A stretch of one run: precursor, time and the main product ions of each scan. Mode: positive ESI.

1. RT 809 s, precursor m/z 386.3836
386.378 999
294.323 80
298.861 77
82.944 44

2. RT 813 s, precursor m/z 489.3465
453.231 999
447.388 614
147.028 379
407.218 373
100.109 248
72.080 203
454.227 84

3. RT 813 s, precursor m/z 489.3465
489.341 999
310.928 159
315.178 46
445.280 39
370.904 26
453.230 23
344.195 21

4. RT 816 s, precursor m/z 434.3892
100.111 999
434.395 275
85.100 166
91.054 134
294.952 115
64.977 45

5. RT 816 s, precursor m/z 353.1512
196.128 999
82.944 463
107.965 408
248.133 333
106.965 226
263.090 202
135.006 184
195.123 174

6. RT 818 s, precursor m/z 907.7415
388.394 999
360.363 798
361.366 150
771.118 41

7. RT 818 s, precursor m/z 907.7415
360.365 999
388.394 703
907.732 110
361.366 59
450.893 48

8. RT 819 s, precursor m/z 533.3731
533.366 999
64.978 642
104.991 286
288.054 113
186.995 101
204.934 91
137.005 70
228.988 48

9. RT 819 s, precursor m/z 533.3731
228.984 999
533.368 799
104.993 249
368.944 134
451.221 120
493.232 114
450.948 97
133.980 89
268.999 62
284.996 61

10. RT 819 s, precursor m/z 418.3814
418.387 999
325.363 156
116.108 116
336.155 71
265.255 69
87.045 62
209.119 50

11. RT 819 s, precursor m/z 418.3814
418.379 999
64.977 330
376.357 109
172.994 102
91.056 101
312.977 84
335.969 57
265.252 51
375.136 49
269.000 23

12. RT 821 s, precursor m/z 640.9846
228.983 999
64.978 434
230.955 366
394.966 308
269.999 221
395.960 217
148.954 199
104.992 178
312.960 166
268.999 166

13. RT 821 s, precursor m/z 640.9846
228.983 999
476.973 760
433.036 641
394.994 578
269.000 534
394.964 481
230.989 478
558.964 458
230.959 451
269.036 336

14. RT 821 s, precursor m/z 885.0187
392.990 999
556.997 905
474.993 701
228.984 471
638.999 447
268.999 396
515.010 232
680.987 146
681.993 135
229.983 135

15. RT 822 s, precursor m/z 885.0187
721.001 999
556.997 796
638.999 492
474.995 203
392.988 195
433.006 182
597.009 145
269.000 128
803.008 124
557.998 119

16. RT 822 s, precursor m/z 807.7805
360.363 999
388.394 375
361.363 106
807.768 52
389.392 43

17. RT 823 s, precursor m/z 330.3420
272.257 999
104.988 586

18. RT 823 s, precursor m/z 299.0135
74.096 999
135.002 804
75.099 306
72.081 106

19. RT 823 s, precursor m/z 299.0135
135.002 999
257.266 45

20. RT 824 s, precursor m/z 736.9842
269.000 999
244.952 851
186.992 258
594.931 214
408.960 185
311.989 183
490.966 150
104.994 138
433.003 134
326.050 117

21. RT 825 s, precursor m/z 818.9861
268.996 999
490.962 556
186.994 321
408.961 305
351.002 272
433.000 262
104.991 254
244.956 235
269.032 211
424.973 210

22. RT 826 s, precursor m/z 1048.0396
515.007 999
268.999 464
433.003 464
597.010 393
679.009 342
638.998 286
556.994 280
720.999 255
843.018 222
1007.019 156

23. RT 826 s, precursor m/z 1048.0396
515.006 999
679.010 703
597.011 604
720.999 593
761.016 559
885.003 511
433.004 508
843.019 488
925.020 306
803.004 259

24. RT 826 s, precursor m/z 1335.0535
843.013 999
1007.026 513
925.025 483
515.009 384
1171.027 358
679.017 341
761.018 294
432.999 241
597.008 235
1089.012 217

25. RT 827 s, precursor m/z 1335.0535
1007.018 999
1171.025 970
515.008 925
268.994 611
761.010 319
679.017 292
433.001 290
843.017 282
925.019 271
967.002 269

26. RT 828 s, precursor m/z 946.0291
515.008 999
268.998 675
556.996 586
433.004 565
721.001 506
474.992 333
638.998 329
392.990 320
597.009 255
186.996 170

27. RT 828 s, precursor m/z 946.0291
515.008 999
556.996 474
433.006 419
721.000 397
679.012 381
638.997 380
843.022 300
885.005 279
597.011 272
803.003 263

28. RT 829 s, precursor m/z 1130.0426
515.008 999
843.019 507
268.998 419
433.005 402
679.013 352
597.014 283
639.003 264
885.011 250
925.024 226
556.998 222

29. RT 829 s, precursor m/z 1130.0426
843.017 999
515.010 829
433.006 558
1007.025 488
1089.027 462
679.012 436
268.999 305
885.011 294
761.018 262
967.004 260

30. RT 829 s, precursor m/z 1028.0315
515.007 999
268.999 952
433.005 946
556.997 604
721.000 523
638.998 385
474.998 354
885.010 322
679.014 305
392.990 291

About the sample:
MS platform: 6560 Q-TOF LC/MS
Study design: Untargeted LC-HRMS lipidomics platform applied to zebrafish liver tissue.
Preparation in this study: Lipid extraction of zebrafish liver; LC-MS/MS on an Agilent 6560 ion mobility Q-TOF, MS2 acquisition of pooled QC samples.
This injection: run type: pooled QC
Project: Lipidomics of zebrafish liver tissues
Keywords: lipidomics
